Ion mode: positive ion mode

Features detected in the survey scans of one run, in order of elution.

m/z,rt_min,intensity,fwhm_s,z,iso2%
111.024,2.18,1.9e1,9,-,-
145.942,2.19,1.5e1,3,-,-
156.970,2.20,7.1e0,2,-,-
139.968,2.23,8.1e0,3,-,-
143.961,2.25,1.1e1,4,-,-
375.187,2.25,8.1e0,4,-,-
102.095,2.27,1.4e1,4,-,-
115.965,2.27,1.3e1,4,-,-
491.209,2.27,1.1e1,3,-,-
151.100,2.27,1.1e1,3,-,-
155.004,2.28,1.7e1,3,-,-
114.975,2.29,1.4e1,6,-,-
156.965,2.31,7.1e0,6,-,-
186.963,2.33,2.3e1,3,-,-
117.939,2.33,1.0e1,4,-,-
130.012,2.33,8.1e0,5,-,-
139.028,2.35,1.3e1,5,-,-
158.009,2.36,1.6e1,3,-,-
374.119,2.37,1.7e1,3,-,-
297.110,2.38,8.1e0,2,-,-
102.096,2.39,1.7e1,5,-,-
115.968,2.41,1.5e1,7,-,-
459.227,2.41,9.1e0,6,-,-
128.956,2.43,3.8e1,37,-,-
114.973,2.43,1.3e1,13,-,-
186.965,2.44,2.1e1,3,-,-
113.967,2.45,5.7e1,62,-,-
111.024,2.45,2.1e1,10,-,-
130.971,2.46,5.0e1,27,-,-
141.960,2.46,4.8e1,5,-,-
117.939,2.48,1.3e1,4,-,-
112.016,2.49,8.2e0,5,-,-
145.933,2.49,1.3e1,9,-,-
112.962,2.49,1.1e1,5,-,-
102.024,2.49,7.1e0,4,-,-
116.073,2.50,8.1e0,6,-,-
130.968,2.52,3.9e1,8,-,-
186.961,2.52,2.4e1,4,-,-
156.968,2.53,9.1e0,3,-,-
149.062,2.55,4.1e1,4,-,-
322.220,2.55,1.3e1,4,-,-
103.058,2.55,4.5e1,3,-,-
112.958,2.55,1.1e1,7,-,-
389.212,2.56,8.1e0,3,-,-
128.956,2.58,4.4e1,10,-,-
115.975,2.58,9.1e0,4,-,-
139.025,2.59,7.1e0,6,-,-
201.013,2.59,7.1e0,7,-,-
434.159,2.60,1.9e1,4,-,-
348.187,2.60,1.0e1,3,-,-
368.113,2.61,2.8e1,2,-,-
142.960,2.62,7.1e0,4,-,-
128.955,2.63,3.6e1,11,-,-
384.120,2.64,3.7e1,4,-,-
186.961,2.64,2.8e1,7,-,-
111.987,2.64,1.1e1,5,-,-
157.136,2.65,7.1e0,3,-,-
131.973,2.65,7.1e0,3,-,-
100.511,2.66,1.1e1,5,-,-
102.091,2.66,2.0e1,6,-,-
143.959,2.66,1.0e1,6,-,-
165.060,2.66,9.1e0,5,-,-
307.084,2.68,9.1e0,4,-,-
202.114,2.71,4.9e1,3,-,-
319.042,2.71,1.7e1,4,-,-
186.959,2.73,2.6e1,5,-,-
382.177,2.73,1.0e1,5,-,-
120.079,2.73,8.8e0,5,-,-
158.082,2.75,1.2e1,7,-,-
166.092,2.75,9.1e0,5,-,-
102.093,2.77,1.9e1,10,-,-
155.003,2.77,1.4e1,6,-,-
331.004,2.77,1.4e1,3,-,-
259.050,2.78,3.2e1,2,-,-
158.088,2.79,1.2e1,8,-,-
112.960,2.80,1.2e1,6,-,-
141.962,2.81,5.8e1,27,-,-
155.007,2.82,1.4e1,6,-,-
143.965,2.82,1.1e1,4,-,-
115.966,2.82,1.0e1,8,-,-
186.960,2.85,2.6e1,12,-,-
203.143,2.86,5.6e1,4,-,-
233.151,2.86,4.7e1,3,-,-
145.933,2.87,2.0e1,7,-,-
158.009,2.87,1.5e1,5,-,-
159.963,2.88,8.1e0,4,-,-
275.902,2.88,7.7e0,5,-,-
231.173,2.89,2.9e1,4,-,-
115.969,2.90,1.3e1,4,-,-
185.989,2.91,7.1e0,3,-,-
130.971,2.92,4.9e1,16,-,-
102.017,2.92,9.1e0,3,-,-
314.184,2.93,1.2e1,4,-,-
159.969,2.93,1.2e1,4,-,-
100.510,2.98,8.1e0,5,-,-
102.095,2.99,2.2e1,16,-,-
158.003,2.99,1.9e1,4,-,-
169.976,3.00,8.1e0,3,-,-
130.969,3.04,4.2e1,4,1,-
155.003,3.04,1.2e1,4,-,-
